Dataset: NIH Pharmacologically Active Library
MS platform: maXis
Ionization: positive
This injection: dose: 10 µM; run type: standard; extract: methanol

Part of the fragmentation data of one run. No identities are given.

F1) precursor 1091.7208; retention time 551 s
89.0048  4
168.9375  3
180.9436  3
237.0834  3
240.9608  24
241.9623  5
242.9574  13
274.0026  3
329.2083  3
409.1456  31
410.1528  8
411.1456  13
412.0776  3
529.5142  3
537.3943  6
540.9985  3
560.9563  3
577.3338  100
578.3389  32
579.3315  69
580.3304  24
581.3395  4

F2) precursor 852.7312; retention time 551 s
89.0067  17
93.0091  10
110.1056  8
115.0172  18
120.9863  9
143.0157  100
161.0245  15
195.1658  11
226.9459  9
275.2263  10
303.3035  10
329.1190  10
329.2167  23
337.0999  9
338.3432  9
339.3400  11
371.1057  11
443.2476  9
486.8534  12
537.4045  25
539.4302  10
781.5186  11

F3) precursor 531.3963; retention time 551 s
88.9335  6
97.0996  9
101.0458  6
104.9442  6
105.0003  100
106.0026  25
106.9959  12
113.1337  6
115.0206  17
116.0291  6
123.0077  11
133.0355  6
143.0164  87
143.0568  11
144.0211  10
151.1626  7
161.0279  8
189.1716  8
198.9922  6
273.1862  7
288.8296  6
529.4501  8

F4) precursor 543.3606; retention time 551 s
134.9486  34
146.9220  33
146.9373  31
162.9346  51
164.9324  42
180.9445  72
182.9426  36
208.9772  38
216.9819  35
218.9957  37
220.9752  28
222.9752  32
232.9917  32
234.9618  28
236.9509  38
238.9659  28
247.0076  30
287.0612  32
329.1098  100
330.1035  29
331.1026  34
540.3844  54

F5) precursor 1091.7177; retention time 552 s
113.0639  2
143.0168  6
168.9304  4
170.9346  3
191.1918  2
240.9596  22
242.9602  7
243.9615  3
290.0249  3
409.1443  28
410.1467  7
411.1463  10
412.1481  3
413.1454  3
537.3975  3
538.3831  3
576.9745  3
577.3322  100
578.3363  25
579.3302  49
580.3345  11
581.3315  5

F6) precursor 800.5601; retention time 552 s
192.9378  24
216.9827  26
218.9966  26
220.9919  31
247.0285  23
329.1093  35
331.1025  28
333.1199  24
375.1782  35
375.6786  26
403.1458  41
459.7704  26
511.1574  27
543.3716  100
543.8731  85
544.3751  87
545.3703  34
749.3605  54
750.3602  28
751.3644  37
752.3295  31
752.3754  26

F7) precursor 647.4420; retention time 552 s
116.1084  71
133.0967  86
135.0008  68
147.1162  71
189.1661  67
190.9634  65
202.9963  67
216.8892  68
228.9774  77
234.9980  58
235.0501  61
237.8717  58
333.0085  64
365.7877  71
404.1325  71
415.3975  61
423.1940  61
441.2752  97
537.3613  100
577.5054  65
583.8989  61
645.4947  61

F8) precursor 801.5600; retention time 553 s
218.9968  44
220.9826  30
234.9530  34
275.0475  28
275.0698  32
329.1038  34
331.1063  36
403.1446  56
421.1594  28
459.2839  30
460.2746  35
460.7796  44
543.3753  62
543.8664  100
544.3673  85
544.8600  66
545.8749  34
677.3343  60
749.3624  73
750.3647  50
751.3570  50
753.3586  30

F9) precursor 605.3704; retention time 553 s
116.9291  19
162.9372  20
174.0414  21
187.1592  20
188.0316  17
210.9736  23
216.9799  18
222.9932  17
234.9490  18
238.1449  19
263.0312  18
315.0564  22
329.1155  17
331.1169  31
363.4463  20
375.2581  19
495.2747  21
537.3928  100
538.0994  20
538.3850  57
539.3859  22
551.3244  19

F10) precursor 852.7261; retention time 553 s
117.0162  43
143.0159  72
144.0187  76
161.0256  100
166.0094  40
219.9977  49
282.3478  49
321.3120  59
330.2172  39
331.2127  40
336.2195  39
337.0996  52
338.3412  97
340.3489  40
341.1314  42
371.7769  41
442.1376  43
543.3618  53
591.3576  42
694.9947  43
744.4924  42
753.4803  71

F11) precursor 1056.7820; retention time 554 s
537.3942  100
538.3971  87
539.3961  48
540.3948  13
541.3981  3
543.3698  4
544.3651  2

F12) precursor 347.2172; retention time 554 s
116.9311  46
134.9403  52
144.9382  49
148.9171  49
152.0963  55
154.9991  41
159.0284  54
162.9375  89
164.9366  44
180.9220  46
180.9437  57
181.9408  46
182.9494  59
202.9593  40
218.9948  46
220.9767  42
231.0057  46
233.0075  51
234.9490  44
259.0326  50
289.0696  44
329.1031  100

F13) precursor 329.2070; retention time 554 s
116.9304  24
118.9246  16
134.9414  36
135.9366  13
136.9374  19
144.9337  30
146.9346  22
160.9175  22
162.9342  100
163.9326  14
164.9305  42
180.9471  32
188.9265  19
190.9747  15
194.9233  15
202.9609  24
204.9729  14
216.9813  35
218.9962  13
231.0007  17
284.0862  15
326.1609  13

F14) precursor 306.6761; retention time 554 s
104.9298  36
116.9287  100
118.9250  35
122.9227  35
126.9920  38
142.9982  32
144.9370  32
146.9344  38
149.0118  33
159.9796  32
162.9341  55
163.1343  38
164.9335  35
176.9550  40
179.0448  36
182.9472  64
199.0201  32
204.1292  34
210.1331  43
219.0176  32
230.9951  51
293.1650  34

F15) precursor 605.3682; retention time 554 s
95.0859  26
105.9169  26
134.9416  28
135.1164  26
136.9293  34
147.9350  26
163.9412  28
164.9289  30
178.9421  52
215.9344  36
234.9535  33
236.9453  28
331.1294  31
354.3927  37
375.1501  30
385.1582  37
421.1202  28
449.7071  30
537.3931  100
538.3932  61
539.3911  42
599.3658  28

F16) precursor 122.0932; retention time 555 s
106.0695  90
107.0724  100
120.0554  36
120.0837  38
122.0944  50

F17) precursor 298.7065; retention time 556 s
95.0840  20
98.9578  27
110.9742  28
126.9520  100
128.9841  49
130.9840  22
135.9857  23
138.9809  21
140.9742  22
144.9625  69
162.9751  46
164.9980  26
180.9823  52
198.1323  22
198.9721  31
201.0054  22
202.0388  27
216.9859  40
227.1588  20
234.9992  43
242.1949  22
249.9975  25

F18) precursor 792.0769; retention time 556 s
216.9829  33
234.9937  28
236.9853  12
282.1086  14
283.1009  12
366.1987  27
366.7002  28
367.1924  14
385.1709  44
386.1754  24
403.1843  27
450.2911  48
450.7927  52
451.2901  15
491.2019  21
534.3859  100
534.8885  67
535.3339  16
535.3785  43
535.8937  13
659.3669  13
731.3904  24

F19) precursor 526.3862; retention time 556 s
100.1335  23
128.9855  23
153.1241  25
165.0134  22
183.2156  24
184.9842  26
201.0054  100
202.0101  32
203.0010  40
215.1397  27
216.9800  25
219.0203  84
220.0103  22
221.0147  72
237.0264  39
307.0146  22
370.2025  46
387.2056  41
388.2044  36
405.2136  60
406.2047  37
441.2168  26

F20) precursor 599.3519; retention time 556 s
83.0392  12
126.9519  31
144.9637  63
162.9746  29
191.9934  12
198.9770  36
216.9833  90
217.9914  19
226.9818  12
234.9957  100
236.0000  13
253.0013  18
256.9879  11
261.1700  14
286.9315  15
318.9262  14
385.1743  81
387.1584  20
403.1848  73
404.1847  39
405.8467  12
432.7423  12

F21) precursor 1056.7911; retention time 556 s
537.3940  95
538.3975  100
539.3956  49
540.3947  15
541.3981  2
542.3822  4
542.8826  3
543.3734  2
543.8721  5
544.3771  4

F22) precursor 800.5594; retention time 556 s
160.9327  30
195.0780  30
234.9966  56
338.6877  42
347.1908  35
374.1971  45
385.1743  34
401.1734  33
403.1699  32
405.1894  42
422.2787  34
458.2908  58
459.2898  49
542.3749  82
543.3785  100
544.3613  72
544.8836  51
599.3449  34
675.3572  32
678.3403  32
750.3546  36
751.3633  42

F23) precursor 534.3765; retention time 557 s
105.0000  17
110.9755  16
126.9528  17
143.0144  20
144.9617  58
162.9736  26
198.9733  19
199.9690  13
216.9833  100
217.9911  17
218.9804  16
219.9723  9
221.0181  10
225.1472  11
234.9950  85
235.9978  23
236.9985  10
253.0049  33
331.1620  12
385.1698  69
386.1690  15
403.1781  19

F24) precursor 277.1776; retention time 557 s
55.9481  29
69.0917  26
84.9656  32
92.9073  23
102.9574  23
110.9740  25
126.9520  100
136.9759  25
144.9614  50
153.9107  30
155.0561  25
157.0677  39
162.9677  54
164.1375  30
164.9622  30
198.9770  56
216.9847  30
217.9866  32
234.9882  26
245.1215  24
259.0020  36
263.1571  32

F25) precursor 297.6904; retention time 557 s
65.0608  25
75.9356  22
110.9739  33
113.0066  22
114.8976  22
126.9516  60
128.9868  22
139.9880  24
144.9618  73
146.9586  33
158.9319  31
162.9703  64
165.0115  20
170.9229  20
180.9901  23
198.9746  43
199.0931  23
201.0049  21
214.9137  29
216.9878  91
234.9928  100
253.0059  30

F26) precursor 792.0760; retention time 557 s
216.9824  53
234.9941  36
282.1096  19
366.1990  45
366.7010  25
367.1991  17
385.1720  71
386.1779  17
395.0200  16
403.1810  18
404.1751  20
450.2886  75
450.7949  52
451.2940  21
452.2844  19
534.3816  100
534.8862  64
535.3864  37
535.8803  18
563.1977  20
659.3815  16
731.3927  17

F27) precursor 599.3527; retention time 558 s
110.9743  14
126.9456  18
144.9617  22
162.9716  21
180.9864  12
198.9719  26
216.9852  100
217.9927  11
218.9785  14
234.9930  85
235.9975  13
236.9926  17
243.1579  11
253.0021  15
261.1719  12
359.1446  14
385.1743  96
386.1740  21
387.1779  17
403.1813  60
404.1828  17
405.1823  10

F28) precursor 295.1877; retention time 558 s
78.0119  21
110.9771  59
122.0020  24
126.9527  100
144.9620  85
146.9996  22
158.9260  43
162.9727  77
170.9254  43
178.9144  27
180.9842  27
184.0544  30
186.9257  37
187.0013  26
214.9162  39
216.9844  62
217.9907  36
225.1546  29
234.9980  36
252.9959  44
261.1687  23
273.7290  23

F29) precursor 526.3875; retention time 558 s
62.0101  39
101.9501  36
110.9749  35
146.9954  52
173.0947  36
201.0090  93
203.0030  42
204.0183  37
204.9547  35
207.1546  36
219.0191  100
220.0043  55
221.0115  60
234.9581  41
237.0300  58
239.0287  42
263.2185  35
287.0629  35
387.2078  72
405.2125  86
475.1974  69
476.2052  77

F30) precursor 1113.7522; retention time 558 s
192.9985  3
194.9333  3
216.9824  5
232.9306  5
234.9938  10
329.1031  3
330.9085  3
385.1714  44
386.1761  7
403.1832  20
404.1804  5
405.1648  4
406.1673  3
450.9996  3
512.0543  4
599.3636  100
600.3635  52
601.3705  15
603.3589  3
604.3627  4
611.3391  4
951.6210  3

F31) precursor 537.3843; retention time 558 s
126.9528  20
144.9613  52
162.9737  56
166.8233  13
180.9849  26
198.9731  52
216.9824  88
217.9844  19
223.1401  12
232.9275  12
234.9940  100
235.9956  16
236.9878  15
243.1609  24
253.0026  14
261.1632  13
304.8563  12
317.8392  12
328.2815  14
347.9921  12
385.1725  48
403.1831  30

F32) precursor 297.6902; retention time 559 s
81.0345  17
83.0464  17
86.9474  17
110.9744  32
126.9515  72
127.9605  21
140.9150  38
144.9616  54
146.9955  22
148.0057  18
158.9249  24
162.9740  100
166.9647  21
170.9333  17
176.9321  27
180.9830  25
182.9985  25
191.9133  17
198.9736  53
216.9831  100
232.9311  28
234.9943  63

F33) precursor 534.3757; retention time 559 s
105.0025  19
126.9524  31
143.0159  40
144.9612  45
162.9715  24
180.9843  25
198.9730  26
214.9202  13
216.9846  76
218.9822  12
232.9281  13
234.9942  78
236.9835  12
253.0065  18
282.0959  14
356.3813  12
385.1694  100
386.1770  21
403.1787  37
404.1835  14
405.2091  16
421.2795  13

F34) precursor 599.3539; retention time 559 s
118.1244  8
123.1214  8
126.9502  13
144.9663  26
162.9732  13
198.9724  14
202.1207  8
216.9823  53
217.9873  11
234.9955  75
236.0026  10
243.1613  14
253.0060  9
313.1487  12
314.3042  8
385.1709  100
386.1729  17
387.1721  22
403.1792  47
404.1932  15
421.1834  9
480.7894  9

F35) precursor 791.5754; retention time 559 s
144.9603  19
216.9837  19
232.9258  20
234.9944  19
282.1121  17
366.1887  24
366.6900  15
385.1685  28
386.1680  14
395.0193  18
403.1796  33
404.1738  29
450.2920  64
450.7920  80
451.2980  13
451.7958  19
534.3848  100
534.8930  32
535.3821  55
535.8857  19
731.3964  14
733.3814  17

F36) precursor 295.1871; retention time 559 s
72.8966  42
72.9391  31
110.9763  57
122.0547  32
126.9531  71
132.1711  29
140.9187  50
144.9654  85
158.9265  51
160.0526  27
162.9715  27
176.9421  27
180.0823  27
186.9213  44
198.9772  74
201.0074  29
204.9355  29
206.9570  27
214.9193  30
216.9842  100
234.9990  60
262.1797  30

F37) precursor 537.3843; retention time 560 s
110.9737  8
139.0829  5
144.9634  20
162.9679  11
166.9158  5
186.9250  6
198.0132  6
198.9716  19
214.9180  13
216.9828  47
217.9900  12
232.9296  5
233.9400  5
234.9950  19
235.9996  11
243.1692  5
253.0026  6
290.7944  5
385.1709  15
403.1866  5
404.8685  5
537.3922  100

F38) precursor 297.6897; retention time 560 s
52.0780  37
110.9743  27
115.0127  25
126.9520  80
128.9576  25
128.9847  35
140.9173  46
144.9615  100
146.9561  24
158.9272  43
162.9707  30
170.9236  56
184.9843  24
198.9710  52
200.9984  30
207.1058  25
214.9161  24
216.9826  60
218.9798  44
232.9287  28
234.9940  72
250.9422  24

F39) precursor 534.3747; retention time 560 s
93.1088  16
115.0206  28
118.0206  16
128.9779  15
143.0118  23
144.9614  49
155.0040  17
161.0226  18
162.9770  28
180.9942  15
214.9169  16
216.9811  94
234.9931  97
253.0028  20
334.3787  17
369.1992  17
385.1719  100
386.1714  22
388.1638  16
403.1771  33
404.1791  18
440.7865  17

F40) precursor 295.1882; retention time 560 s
85.9886  22
110.9770  27
112.9177  18
126.9525  77
130.8837  19
140.9198  100
144.9634  49
147.8381  19
158.9293  27
162.9671  30
170.9217  19
180.9879  21
194.9416  21
198.9711  70
200.1419  26
202.1093  21
209.9340  22
214.9183  34
216.9826  62
224.1358  18
232.9456  21
234.9918  49

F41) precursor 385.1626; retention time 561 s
121.1548  49
126.9563  100
136.1199  59
144.9618  64
158.9300  73
187.9223  47
200.9298  41
214.9220  42
225.1591  91
235.0043  45
246.8507  41
250.9469  54
257.8724  53
264.9429  49
265.9021  46
272.9437  60
280.8546  43
285.7793  44
301.9298  59
319.9522  46
366.2555  44
370.8024  42

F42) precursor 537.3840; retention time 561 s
110.9742  34
144.9027  25
144.9637  31
145.0489  21
198.9700  40
202.9024  22
214.9169  37
216.9837  100
218.9799  22
226.9006  24
232.9229  25
232.9277  29
234.9961  74
235.9952  26
248.8561  23
340.8444  24
353.7670  22
376.8286  25
385.1726  43
385.6542  23
400.1644  22
403.1828  44

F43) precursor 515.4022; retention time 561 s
58.9439  20
88.9990  22
93.0416  23
102.0879  27
115.0235  21
133.0340  34
143.0143  100
144.0188  54
161.0296  25
214.9177  29
215.1336  23
216.9797  18
226.0981  21
232.9300  43
256.8282  21
292.1467  18
297.8454  17
315.1091  21
321.9078  20
385.1736  30
392.8837  18
446.2229  18

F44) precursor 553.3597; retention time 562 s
101.9840  62
102.0867  53
158.9239  52
164.0838  50
177.9730  74
201.8971  48
216.1098  54
232.9244  100
258.8481  57
263.1407  55
266.9417  55
310.0979  51
313.1750  75
315.8412  51
320.1069  59
339.2588  58
344.8504  58
350.1748  59
385.1797  48
385.2283  53
430.6533  53
483.1793  84

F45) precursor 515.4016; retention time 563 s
89.0043  46
103.1231  29
104.9998  55
115.0211  100
116.0299  22
119.0165  21
133.0292  60
143.0162  73
158.9319  21
163.0224  20
183.1241  21
202.1059  36
214.9181  48
228.1228  23
233.9281  21
308.8553  23
315.8873  30
331.3289  26
401.7671  21
422.0564  25
440.7452  29
487.3189  28

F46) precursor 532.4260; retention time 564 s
105.0002  39
136.9877  22
143.0163  100
162.9235  28
162.9705  22
186.9329  29
216.9806  49
217.9192  27
248.1756  23
285.1743  22
338.2592  29
357.3103  25
379.8877  25
385.1694  28
398.7686  26
399.2974  26
420.7448  28
443.8093  24
449.4120  24
481.6674  23
498.8586  24
511.0642  26

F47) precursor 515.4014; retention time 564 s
86.0201  17
133.0277  18
143.0172  100
144.0164  43
145.0054  18
173.8945  18
187.0667  20
223.1717  21
235.8652  23
272.8835  22
286.8709  19
323.3813  19
325.8054  18
330.8726  20
350.9355  23
365.8333  20
368.8164  18
385.0101  20
453.7601  18
478.8976  24
489.7297  18
501.7123  18

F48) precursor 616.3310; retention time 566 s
124.0529  44
130.0040  35
136.9340  39
153.0206  35
156.8906  39
160.9368  68
168.9406  72
178.9473  85
231.7928  43
234.9933  43
240.9584  100
269.9780  43
420.1976  39
461.1670  40
468.2422  40
478.9364  52
492.9942  39
494.2368  43
511.7345  43
513.7672  45
577.3340  70
581.6639  37

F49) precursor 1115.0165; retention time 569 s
148.9776  9
149.9777  8
164.9824  11
174.0070  8
174.1252  9
192.0190  8
194.0334  100
195.0372  12
196.0317  35
197.0227  11
197.0787  7
204.0180  8
313.1581  13
360.8095  9
363.9961  7
508.2279  11
565.7454  8
764.8309  12
902.1172  9
936.9347  7
939.9041  8
946.8978  9

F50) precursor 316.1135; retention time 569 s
99.0032  46
105.0724  55
107.0526  56
112.9155  38
122.0348  39
135.9039  55
144.9625  51
151.0546  42
154.0202  59
158.9188  47
177.8614  48
184.1108  48
190.8777  48
204.8347  39
216.9857  41
218.1951  43
231.0356  40
248.8968  39
260.0438  42
262.0549  100
274.8857  58
314.2297  42

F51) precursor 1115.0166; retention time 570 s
109.9363  9
113.0700  15
132.9662  10
163.0655  12
178.0154  13
186.8269  15
192.0069  11
194.0340  100
195.0423  21
196.0309  49
196.0630  13
197.0285  13
198.1056  10
528.6158  14
556.5986  12
814.9976  10
916.5521  17
917.4261  12
921.9976  12
932.4320  12
946.6653  10
957.5727  9

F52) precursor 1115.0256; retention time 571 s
77.9398  14
107.1062  11
123.8734  11
148.9728  8
153.8810  9
161.8808  9
176.0180  10
178.0173  14
183.1885  13
192.0209  10
194.0338  100
194.0949  11
195.0336  20
196.0326  50
197.0303  12
204.0352  10
505.8665  9
641.8681  8
710.6816  12
844.9982  11
863.9827  10
879.9396  15

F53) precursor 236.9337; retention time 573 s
101.0116  36
104.9583  53
132.9479  37
139.8843  46
152.9713  50
154.9272  43
165.8016  41
165.9022  100
165.9261  51
167.9073  36
168.9284  38
177.9088  41
178.9355  50
182.9004  46
184.9112  45
185.9268  49
186.9341  76
194.9026  53
195.9070  74
199.9252  37
211.8656  40
217.8602  36

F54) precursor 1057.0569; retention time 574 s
136.0712  100
138.1267  36
291.1984  41
299.0627  47
439.8176  31
539.3857  34
643.9018  24
716.3171  45
718.6042  36
719.9174  24
759.6770  35
788.5666  37
839.5509  32
867.2971  60
868.4991  32
912.9166  20
922.0322  36
943.9950  95
944.0606  70
944.9579  19
945.9984  20
1038.9246  37

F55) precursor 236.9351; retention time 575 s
113.9649  21
124.0484  33
134.9125  42
140.9740  26
147.9107  33
165.9057  43
166.9261  42
166.9636  100
168.9260  44
174.9825  53
176.9443  42
177.9133  29
178.9169  58
178.9409  52
183.9077  41
185.9276  38
189.8864  40
196.1161  26
201.8732  40
204.8406  33
209.8849  44
213.9297  51

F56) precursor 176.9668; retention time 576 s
112.9558  41
131.9767  100
138.9486  31
174.9849  43

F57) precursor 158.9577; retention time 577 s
116.9763  100
117.9578  56
118.9673  30
128.9507  43
141.0591  42
142.0655  23

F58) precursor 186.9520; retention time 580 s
95.9691  53
97.9695  49
99.9661  40
100.9325  100
100.9576  39
113.9628  61
115.0063  27
118.9413  34
128.9372  33
128.9666  28
129.9426  36
132.9043  28
132.9663  20
144.9243  53
157.0800  29
158.0820  46
160.9502  53
165.0234  34
168.9250  27
170.0755  45

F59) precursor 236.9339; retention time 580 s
65.0816  28
120.9511  44
132.9043  100
137.9747  47
138.9622  50
139.8678  31
146.9585  42
150.9159  39
160.9073  37
165.8657  38
167.9099  35
168.9250  25
169.0854  30
171.9913  39
178.9222  37
181.0635  36
183.9075  85
184.9735  32
194.9666  26
201.8604  29
203.9357  46
235.1777  40

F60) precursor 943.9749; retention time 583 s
226.9486  13
375.9251  17
408.0385  16
455.9328  15
558.6903  16
573.7271  20
593.6923  17
656.0904  14
660.1293  23
700.3249  13
712.7470  14
723.9709  13
727.6280  13
738.7463  14
764.2866  19
769.6996  14
776.5787  21
816.7490  19
817.1130  15
854.1177  16
941.0888  15
943.9843  100

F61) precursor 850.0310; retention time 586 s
283.0875  14
400.0375  17
460.9835  12
517.7226  20
537.3749  13
605.4628  16
615.2679  21
625.3657  17
630.3230  16
675.9488  13
676.0005  15
691.6722  15
695.5407  13
695.9818  12
698.0837  21
720.0623  15
731.0098  16
745.8184  27
775.6426  23
807.9841  100
808.9931  13
809.8986  19

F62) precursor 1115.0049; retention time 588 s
44.9459  16
123.0020  20
132.8814  13
172.1401  15
176.0240  14
182.0937  15
192.0207  13
194.0345  100
194.9081  18
195.0332  13
195.0999  17
196.0325  75
197.0397  14
204.0281  14
480.4051  14
556.6456  18
772.6621  17
838.2363  15
895.2499  18
921.0893  14
962.2101  12
991.2589  15

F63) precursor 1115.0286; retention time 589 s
147.8936  16
178.0181  18
191.0647  20
192.0123  18
192.1172  12
193.9922  15
194.0341  61
195.0470  12
196.0339  100
199.0564  13
399.8815  11
641.7516  15
675.8907  11
767.7621  13
799.6265  7
831.5302  6
902.3325  11
921.9650  13
943.9969  12
944.9634  6
978.6903  23
1068.1630  12
